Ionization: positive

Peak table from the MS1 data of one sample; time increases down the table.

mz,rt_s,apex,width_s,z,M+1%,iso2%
202.078,1050,2.8e5,123,-,-,-
217.003,1053,5.5e5,19,-,-,-
271.050,1053,4.7e5,22,-,-,-
259.016,1053,4.2e5,44,-,-,-
312.077,1053,3.2e5,16,-,-,-
419.087,1053,3.1e5,107,-,-,-
267.079,1053,2.4e5,13,-,-,-
225.996,1053,2.4e5,28,-,-,-
170.469,1053,2.1e5,54,-,-,-
209.661,1053,1.8e5,63,-,-,-
309.227,1053,1.4e5,32,-,-,-
214.004,1056,1.2e6,38,-,-,-
245.993,1056,7.7e5,72,-,-,-
203.971,1056,2.9e5,35,-,-,-
212.008,1056,1.7e5,22,-,-,-
186.981,1059,5.5e5,38,-,-,-
232.967,1059,4.2e5,57,-,-,-
235.960,1059,2.2e5,22,-,-,-
234.943,1062,4.7e5,47,-,-,-
230.982,1062,3.1e5,47,-,-,-
184.961,1062,2.6e5,38,-,-,-
243.002,1062,2.5e5,91,-,-,-
200.033,1062,2.2e5,57,-,-,-
172.977,1066,5.5e5,38,-,-,-
331.029,1066,5.0e5,148,-,-,-
200.996,1066,4.3e5,16,-,-,-
224.012,1066,3.6e5,41,-,-,-
321.894,1066,2.6e5,107,-,-,-
139.988,1066,2.5e5,22,-,-,-
113.964,1066,1.6e5,57,-,-,-
262.987,1069,9.8e5,28,-,-,-
325.042,1069,8.3e5,16,-,-,-
217.003,1069,7.3e5,25,-,-,-
229.141,1069,5.1e5,19,-,-,-
226.012,1069,5.0e5,88,-,-,-
204.159,1069,4.7e5,16,-,-,-
245.993,1072,8.3e5,69,-,-,-
309.937,1072,6.3e5,57,-,-,-
209.115,1072,5.7e5,19,-,-,-
113.992,1072,4.8e5,113,-,-,-
187.133,1072,3.2e5,32,-,-,-
187.959,1072,2.8e5,28,-,-,-
118.469,1072,2.5e5,419,-,-,-
249.206,1072,1.9e5,16,-,-,-
184.986,1075,1.1e6,38,-,-,-
426.306,1075,4.5e5,16,-,-,-
431.262,1075,4.1e5,16,-,-,-
189.980,1075,4.0e5,32,-,-,-
191.978,1075,3.1e5,217,-,-,-
264.004,1075,3.1e5,236,-,-,-
184.961,1075,3.1e5,28,-,-,-
257.928,1075,3.0e5,72,-,-,-
217.998,1075,2.9e5,16,-,-,-
225.996,1075,2.8e5,19,-,-,-
171.993,1075,2.8e5,38,-,-,-
332.055,1075,2.6e5,25,-,-,-
239.225,1075,2.5e5,54,-,-,-
238.935,1075,2.4e5,28,-,-,-
207.985,1078,6.7e5,41,-,-,-
187.133,1078,5.1e5,25,-,-,-
204.159,1078,4.2e5,16,-,-,-
200.996,1078,3.8e5,19,-,-,-
224.012,1078,3.2e5,13,-,-,-
197.992,1078,3.0e5,104,-,-,-
258.886,1078,2.6e5,76,-,-,-
141.959,1078,2.5e5,38,-,-,-
293.175,1078,2.5e5,41,-,-,-
227.125,1078,2.4e5,32,-,-,-
204.967,1081,1.2e6,38,-,-,-
145.437,1081,7.4e5,16,-,-,-
229.143,1081,6.8e5,22,-,-,-
158.961,1081,5.0e5,63,-,-,-
195.993,1081,4.2e5,38,-,-,-
259.016,1081,3.2e5,25,-,-,-
158.154,1081,2.9e5,13,-,-,-
118.470,1081,2.8e5,265,-,-,-
286.906,1081,2.6e5,113,-,-,-
186.058,1081,2.2e5,35,-,-,-
278.968,1081,2.1e5,82,-,-,-
128.951,1081,1.9e5,25,-,-,-
158.154,1081,1.7e5,28,-,-,-
249.206,1084,1.0e6,13,-,-,-
225.987,1084,5.8e5,63,-,-,-
228.195,1084,4.8e5,19,-,-,-
249.970,1084,3.6e5,113,-,-,-
271.964,1084,3.6e5,44,-,-,-
211.004,1084,2.9e5,35,-,-,-
246.170,1084,2.9e5,19,-,-,-
201.983,1084,2.7e5,35,-,-,-
156.990,1084,2.5e5,85,-,-,-
275.978,1084,1.9e5,88,-,-,-
262.987,1088,8.9e5,54,-,-,-
223.988,1088,5.9e5,101,-,-,-
199.975,1088,5.8e5,13,-,-,-
209.115,1088,5.5e5,16,-,-,-
229.199,1088,4.6e5,19,-,-,-
200.996,1088,4.6e5,41,-,-,-
296.258,1088,4.1e5,22,-,-,-
295.976,1088,3.4e5,227,-,-,-
304.175,1088,2.2e5,57,-,-,-
184.986,1091,9.2e5,19,-,-,-
273.167,1091,4.3e5,19,-,-,-
189.980,1091,3.9e5,38,-,-,-
173.030,1091,3.9e5,47,-,-,-
187.960,1091,2.9e5,25,-,-,-
232.980,1091,2.9e5,104,-,-,-
181.014,1091,2.7e5,66,-,-,-
171.993,1091,2.4e5,13,-,-,-
250.178,1091,2.1e5,19,-,-,-
303.884,1094,9.8e5,176,-,-,-
228.986,1094,6.6e5,57,-,-,-
154.990,1094,6.1e5,16,-,-,-
314.269,1094,5.3e5,28,-,-,-
186.981,1094,5.3e5,41,-,-,-
254.948,1094,3.7e5,22,-,-,-
265.105,1097,5.0e5,16,-,-,-
217.998,1097,4.6e5,22,-,-,-
234.943,1097,4.1e5,35,-,-,-
237.938,1097,3.8e5,44,-,-,-
309.131,1097,3.3e5,57,-,-,-
230.982,1097,3.2e5,44,-,-,-
211.004,1097,2.9e5,41,-,-,-
283.911,1097,2.4e5,309,-,-,-
213.983,1097,2.3e5,66,-,-,-
196.047,1100,5.1e5,19,-,-,-
229.141,1100,4.8e5,35,-,-,-
199.975,1100,3.5e5,35,-,-,-
225.996,1100,3.2e5,208,-,-,-
238.935,1100,3.2e5,54,-,-,-
225.043,1103,7.3e5,9,-,-,-
258.101,1103,4.6e5,9,-,-,-
226.012,1103,4.2e5,28,-,-,-
235.014,1103,2.7e5,79,-,-,-
237.185,1103,2.6e5,16,-,-,-
283.076,1106,8.0e5,9,-,-,-
236.938,1106,7.3e5,22,-,-,-
355.041,1106,7.0e5,16,-,-,-
293.999,1106,6.0e5,16,-,-,-
236.071,1106,5.8e5,16,-,-,-
107.045,1106,4.9e5,16,-,-,-
400.039,1106,4.4e5,16,-,-,-
236.935,1106,4.2e5,356,-,-,-
224.186,1106,3.8e5,57,-,-,-
330.059,1106,3.5e5,16,-,-,-
359.012,1106,3.0e5,22,-,-,-
198.045,1106,1.7e5,16,-,-,-
197.047,1106,1.6e5,13,-,-,-
223.063,1110,6.6e5,28,-,-,-
196.048,1110,6.0e5,19,-,-,-
198.046,1110,5.1e5,13,-,-,-
237.185,1110,4.3e5,13,-,-,-
224.012,1110,3.6e5,38,-,-,-
325.042,1113,4.9e5,13,-,-,-
243.121,1113,3.6e5,35,-,-,-
258.886,1113,2.7e5,120,-,-,-
343.295,1116,9.3e5,13,-,-,-
254.949,1119,1.2e6,13,-,-,-
331.885,1119,5.9e5,50,-,-,-
154.990,1119,5.6e5,25,-,-,-
342.300,1119,4.1e5,22,-,-,-
187.960,1119,3.9e5,47,-,-,-
207.159,1119,3.7e5,19,-,-,-
257.928,1119,2.5e5,19,-,-,-
201.983,1119,2.5e5,91,-,-,-
249.957,1119,2.4e5,66,-,-,-
241.216,1119,2.2e5,72,-,-,-
181.988,1119,1.9e5,19,-,-,-
269.211,1119,1.3e5,16,-,-,-
282.910,1122,1.2e6,28,-,-,-
184.985,1122,9.0e5,25,-,-,-
207.985,1122,5.3e5,72,-,-,-
259.016,1122,4.1e5,60,-,-,-
158.003,1122,3.6e5,60,-,-,-
171.993,1122,2.1e5,28,-,-,-
285.066,1125,8.1e5,16,-,-,-
281.095,1125,5.0e5,13,-,-,-
158.961,1125,5.0e5,57,-,-,-
186.981,1125,4.9e5,13,-,-,-
249.970,1125,4.1e5,113,-,-,-
232.967,1125,3.3e5,54,-,-,-
311.886,1125,2.2e5,32,-,-,-
466.249,1125,2.1e5,44,-,-,-
209.981,1125,1.8e5,38,-,-,-
223.988,1129,5.0e5,25,-,-,-
283.095,1129,4.2e5,16,-,-,-
335.048,1129,2.7e5,16,-,-,-
304.175,1129,2.4e5,25,-,-,-
181.978,1129,1.5e5,72,-,-,-
228.986,1132,8.4e5,25,-,-,-
391.284,1132,5.7e5,57,-,-,-
286.881,1132,5.3e5,88,-,-,-
195.993,1132,4.2e5,32,-,-,-
224.012,1132,4.0e5,28,-,-,-
141.958,1132,2.9e5,167,-,-,-
200.991,1132,2.8e5,154,-,-,-
241.884,1132,2.7e5,35,-,-,-
171.993,1132,2.6e5,38,-,-,-
244.191,1132,2.1e5,54,-,-,-
154.990,1135,8.0e5,16,-,-,-
262.987,1135,7.8e5,16,-,-,-
